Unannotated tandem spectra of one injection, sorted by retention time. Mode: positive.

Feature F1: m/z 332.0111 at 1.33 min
{"masses": [160.0426,114.0373,206.0305,149.0598,161.0461,172.0428,102.0372,132.0480,88.0215,312.7438,329.9528],
 "heights": [999,538,112,104,78,74,56,45,37,33,32]}

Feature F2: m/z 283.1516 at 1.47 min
{"masses": [283.1515,164.9202,89.0598,156.8987,266.3116,223.1347,208.8233,257.2215,80.9643,70.9294,51.0606],
 "heights": [999,172,74,37,37,34,33,32,27,26,23]}

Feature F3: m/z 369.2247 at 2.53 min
{"masses": [369.2244,351.2136,120.0809,91.8889,70.0654,351.1762,84.0808,86.0965,129.1025,247.1027,188.1732,72.0809,112.1032,178.1748,285.7748,99.0439,89.0565],
 "heights": [999,74,72,50,49,38,32,32,30,25,25,23,23,22,21,21,19]}

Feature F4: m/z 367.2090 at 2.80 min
{"masses": [367.2087,349.1987,351.2135,86.0964,143.1069,236.1396,99.0804,120.0808,95.0855,89.0596,97.0285,309.1302,183.1016,109.0285,99.0441,71.0858,309.3150,276.2633],
 "heights": [999,55,53,49,46,43,42,40,34,33,30,30,27,27,25,25,24,22]}

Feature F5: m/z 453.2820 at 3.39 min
{"masses": [453.2817,89.0598,91.8889,133.0863,133.0650,81.0699,223.1333,224.1369,239.1486,133.1012,107.0855,109.0650,105.0698,99.0441,137.0602,180.1030,391.2719,381.0348],
 "heights": [999,185,172,148,139,136,119,110,108,105,101,87,81,80,80,80,79,78]}

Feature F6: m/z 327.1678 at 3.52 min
{"masses": [327.1677,202.0843,203.0871,147.0657,291.1959,184.0735,123.0806,107.0857,125.0962],
 "heights": [999,543,56,46,28,23,19,16,16]}

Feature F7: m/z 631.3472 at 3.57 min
{"masses": [327.1678,328.1713,202.0842,69.0338,91.8887],
 "heights": [999,206,205,49,34]}

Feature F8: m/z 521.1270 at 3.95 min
{"masses": [180.1020,303.1701,124.0758,181.1054,304.1738],
 "heights": [999,246,118,99,37]}

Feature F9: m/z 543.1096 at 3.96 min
{"masses": [202.0842,325.1521,146.0576,203.0875,326.1557,281.1623,125.0964,89.0596,180.1021,184.0733],
 "heights": [999,366,161,87,77,49,48,46,41,41]}

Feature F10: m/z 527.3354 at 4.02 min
{"masses": [527.3350,91.8889,89.0597,71.0495,93.0699,125.0957,107.0856,119.0857,459.9456,338.3476,207.1006,105.0699,134.0300,238.1788,171.1166,377.7644,261.1859,348.9345],
 "heights": [999,134,77,74,72,70,64,63,62,60,59,59,58,58,57,57,56,55]}

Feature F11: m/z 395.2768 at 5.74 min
{"masses": [395.2768,57.0705,89.0599,85.1014,91.8878,133.0862,87.0443,209.0784,91.8903,366.4127,355.8868,71.0859,135.0982,55.0548,52.9331,59.8954,54.8940],
 "heights": [999,198,180,152,130,118,98,96,77,75,73,65,63,59,56,53,51]}

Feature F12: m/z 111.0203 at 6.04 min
{"masses": [87.0041,88.0043,97.0095,89.0020,98.0073,77.9989,96.0093,72.9373,70.0654],
 "heights": [999,930,418,409,197,120,66,42,33]}

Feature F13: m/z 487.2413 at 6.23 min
{"masses": [419.2533,420.2559,90.9768,80.9481,91.8882,226.9521,158.9642,216.9237,282.7368,102.8723,357.9274,193.8949,80.9515,127.9533,316.3346,238.0065,115.8916,82.8991],
 "heights": [999,256,194,160,152,125,103,98,56,53,52,51,49,49,48,46,45,38]}

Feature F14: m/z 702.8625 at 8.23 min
{"masses": [226.9515,158.9641,90.9766,362.9260,294.9391,227.9547],
 "heights": [999,570,560,110,39,35]}

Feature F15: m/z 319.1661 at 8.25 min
{"masses": [319.1665,184.8893,252.8764,90.9766,219.1378,91.8876,182.8947,91.8904,213.1138,97.0648],
 "heights": [999,584,93,39,33,30,24,23,22,19]}

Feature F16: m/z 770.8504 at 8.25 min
{"masses": [226.9515,158.9641,90.9767,362.9260,91.8881],
 "heights": [999,568,532,119,33]}

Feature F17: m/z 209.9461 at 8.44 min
{"masses": [84.9597,146.0300,149.0599,80.9480,125.9864,117.9595,105.0337,128.0193,85.9631,143.9971,88.9525,86.9557,145.0003,64.0161,102.9702,147.0308,126.9898,164.0403],
 "heights": [999,781,513,319,187,183,172,172,167,158,134,131,128,126,121,116,107,106]}

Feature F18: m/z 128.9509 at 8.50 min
{"masses": [87.0041,113.9638,77.9989,96.0093,86.0064,84.0444,88.9526,111.9684],
 "heights": [999,592,161,76,65,45,44,36]}
